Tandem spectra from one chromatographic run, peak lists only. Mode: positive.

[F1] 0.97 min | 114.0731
72.0807/3
72.9371/100
73.0468/3
90.9476/65
91.0572/13
108.9581/16

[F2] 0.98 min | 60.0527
59.9304/1
60.0446/93
60.0527/100
60.0810/73

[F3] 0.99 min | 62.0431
52.1635/4
58.3849/3
59.5212/9
62.0432/100

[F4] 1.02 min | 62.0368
50.7172/5
55.8694/4
62.0369/100

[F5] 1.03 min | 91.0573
61.0106/4
62.9899/4
65.0388/4
72.9371/100
73.0468/27
79.0210/5
91.0533/12
91.0581/74

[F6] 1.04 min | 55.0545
51.0232/2
53.0025/18
53.0389/38
55.0545/100

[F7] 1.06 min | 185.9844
85.0282/100
87.0303/36
96.9423/36
106.0650/37
111.0378/31
114.0547/57
126.0551/90
126.0910/36

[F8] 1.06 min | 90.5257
61.0106/4
71.9293/10
72.0808/25
72.9371/100
73.0468/19
79.0211/4

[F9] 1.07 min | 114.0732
72.9371/100
90.9476/66
91.0573/11
108.9582/18

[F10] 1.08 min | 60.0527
54.0059/2
60.0527/100

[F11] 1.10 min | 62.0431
51.3184/4
59.5212/7
62.0432/100

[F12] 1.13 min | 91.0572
61.0105/3
62.9899/3
72.9371/100
73.0468/23
79.0209/4
91.0533/11
91.0581/69

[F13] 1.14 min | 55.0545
51.0232/2
53.0025/18
53.0389/37
55.0545/100

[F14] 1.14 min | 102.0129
60.0446/16
60.9866/4
78.9969/15
85.0284/4
87.0678/31
97.0075/100

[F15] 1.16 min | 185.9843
77.0449/33
85.0283/69
113.9636/33
114.0546/45
126.0548/100
131.9734/37
144.0655/39

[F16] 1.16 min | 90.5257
65.0389/3
71.9292/7
72.0807/25
72.9371/100
73.0467/18
79.0208/4

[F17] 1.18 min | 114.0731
72.9371/100
73.0468/3
90.9475/65
91.0572/12
108.9581/15

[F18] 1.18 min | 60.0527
50.4541/1
54.0057/2
60.0527/100

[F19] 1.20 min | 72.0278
51.5148/5
55.0545/71
56.0497/3
57.0575/27
58.9980/3
59.5213/13
59.9988/12
60.0216/52
60.5200/100
60.9578/16
60.9955/22
68.5265/9
69.0268/40
69.5252/59
72.0278/63

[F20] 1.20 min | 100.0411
56.9650/3
58.9535/4
58.9608/3
58.9980/100
77.0082/90
82.0136/66
95.0188/24

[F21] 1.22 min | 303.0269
200.9723/4
206.9285/4
218.9832/53
224.9389/6
233.0101/40
242.9941/6
256.9287/3
261.0048/100
261.0322/5
274.9414/7

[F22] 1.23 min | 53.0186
50.0154/32
51.0233/100

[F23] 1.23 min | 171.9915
84.9597/5
89.0710/8
107.0008/6
109.9585/100
121.0282/4
131.0188/4
148.9768/6
153.9480/10
154.0347/16

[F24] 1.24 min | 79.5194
56.9650/100
58.5048/6
67.5099/29
71.0291/7
76.5151/25

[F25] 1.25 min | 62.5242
50.5161/4
58.9980/22
59.5213/100
59.9988/4
60.0217/16
60.5201/11

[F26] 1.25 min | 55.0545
51.0233/2
53.0025/17
53.0389/41
55.0545/100

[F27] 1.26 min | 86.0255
56.0497/4
56.9650/100
67.9349/4
71.9519/24
77.0126/9

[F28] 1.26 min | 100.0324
58.9980/97
77.0082/54
82.0136/100
95.0189/9

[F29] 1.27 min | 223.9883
116.9663/6
139.9821/8
156.9972/18
159.0128/3
190.9884/13
197.0287/5
199.0442/19
200.9719/7
201.0606/9
218.9832/100

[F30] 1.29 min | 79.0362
56.9650/100
58.5048/4
67.5100/25
76.5151/29

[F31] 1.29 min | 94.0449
56.9651/11
62.0239/5
71.0291/100
80.0343/37
92.0304/9
92.0525/9

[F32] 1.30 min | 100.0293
58.9980/87
77.0082/40
82.0136/100
95.0190/6

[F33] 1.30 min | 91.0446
56.9651/70
60.9580/9
61.0107/6
65.0387/8
71.0290/53
72.9371/100
73.0467/34
77.0126/5
79.0213/6
80.0339/23
88.0228/6
89.0177/6

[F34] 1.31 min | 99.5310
56.9651/12
57.9349/4
58.9980/87
77.0082/36
82.0137/100
95.0187/7
97.0076/3

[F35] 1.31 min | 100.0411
58.9980/100
77.0083/52
82.0136/98
95.0188/11

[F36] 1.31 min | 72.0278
51.5149/8
55.0545/24
57.0576/7
58.9980/5
59.5213/11
59.9988/13
60.0217/57
60.5201/100
60.9578/22
60.9956/21
68.5264/7
69.0268/40
69.5252/68
72.0279/67

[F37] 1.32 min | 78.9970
56.9650/100
58.5048/5
67.5099/24
76.5151/30

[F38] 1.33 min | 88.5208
56.9651/51
60.9579/100
69.9828/6
70.0652/6
70.9797/12
75.9448/28
86.0181/10

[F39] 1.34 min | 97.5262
55.9347/3
56.9425/14
56.9651/100
72.9371/18
78.9970/6
90.9476/8

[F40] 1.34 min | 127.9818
68.9822/33
82.0137/34
86.9926/64
100.0242/100
105.0032/89
110.0085/15
118.0347/40
123.0136/17

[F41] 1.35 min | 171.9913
51.0677/4
89.0702/6
107.0010/8
109.9585/100
130.0170/6
153.9483/10
154.0353/9

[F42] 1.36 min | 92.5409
53.9343/5
56.9650/100
64.9548/68
72.0279/7
79.9418/20

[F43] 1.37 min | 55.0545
53.0025/19
53.0389/37
55.0545/100

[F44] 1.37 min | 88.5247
56.9650/100
60.9578/97
69.9829/4
70.0651/7
70.9798/6
75.9447/24
77.0127/11
79.0178/5
86.0178/9

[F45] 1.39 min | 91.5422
61.0108/5
62.9819/100
71.0291/22
72.9373/8
73.0467/14
80.0343/9

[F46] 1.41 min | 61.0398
56.9651/2
61.0398/100

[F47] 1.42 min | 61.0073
56.9650/100

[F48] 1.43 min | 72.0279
53.6679/11
55.0545/100
56.0496/16
57.0576/37
58.9354/12
59.9987/13
60.0218/40
60.5202/100
60.9955/22
62.5237/13
69.0271/40
69.5252/78
72.0279/83

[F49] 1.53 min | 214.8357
74.0964/5
80.9475/17
96.9217/100
98.9189/65

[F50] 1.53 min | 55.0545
53.0025/18
53.0389/35
55.0545/100

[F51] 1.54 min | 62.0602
55.7300/4
55.7335/3
62.0602/100

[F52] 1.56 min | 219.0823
62.9819/4
68.0146/2
69.8874/2
86.9929/3
96.9206/2
116.8464/2
159.0503/37
177.0611/13
202.0564/2
219.0825/100

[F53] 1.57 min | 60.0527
60.0446/32
60.0527/56
60.0558/21
60.0810/100

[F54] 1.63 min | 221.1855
104.1069/88
203.0523/100

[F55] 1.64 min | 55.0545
51.0234/1
53.0025/18
53.0389/35
55.0545/100

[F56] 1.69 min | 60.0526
54.0058/1
60.0527/100

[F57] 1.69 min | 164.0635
60.0810/15
62.9899/4
85.0284/4
86.0317/6
104.0423/5
105.0431/14
118.0320/100

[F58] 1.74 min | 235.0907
132.0531/25
175.0588/100
235.0910/39

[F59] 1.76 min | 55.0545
51.0233/1
53.0026/17
53.0389/37
55.0545/100

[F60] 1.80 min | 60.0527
54.0057/1
60.0527/100

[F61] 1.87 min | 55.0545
51.0232/1
53.0025/15
53.0389/36
55.0545/100

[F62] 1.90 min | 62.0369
61.9795/3
62.0322/15
62.0369/69
62.0432/100

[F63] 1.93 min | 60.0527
60.0446/32
60.0527/100
60.0810/65

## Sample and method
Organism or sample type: Homo sapiens
Preparation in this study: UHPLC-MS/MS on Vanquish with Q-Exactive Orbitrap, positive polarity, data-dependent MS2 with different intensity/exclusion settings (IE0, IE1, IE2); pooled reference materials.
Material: serum
Method: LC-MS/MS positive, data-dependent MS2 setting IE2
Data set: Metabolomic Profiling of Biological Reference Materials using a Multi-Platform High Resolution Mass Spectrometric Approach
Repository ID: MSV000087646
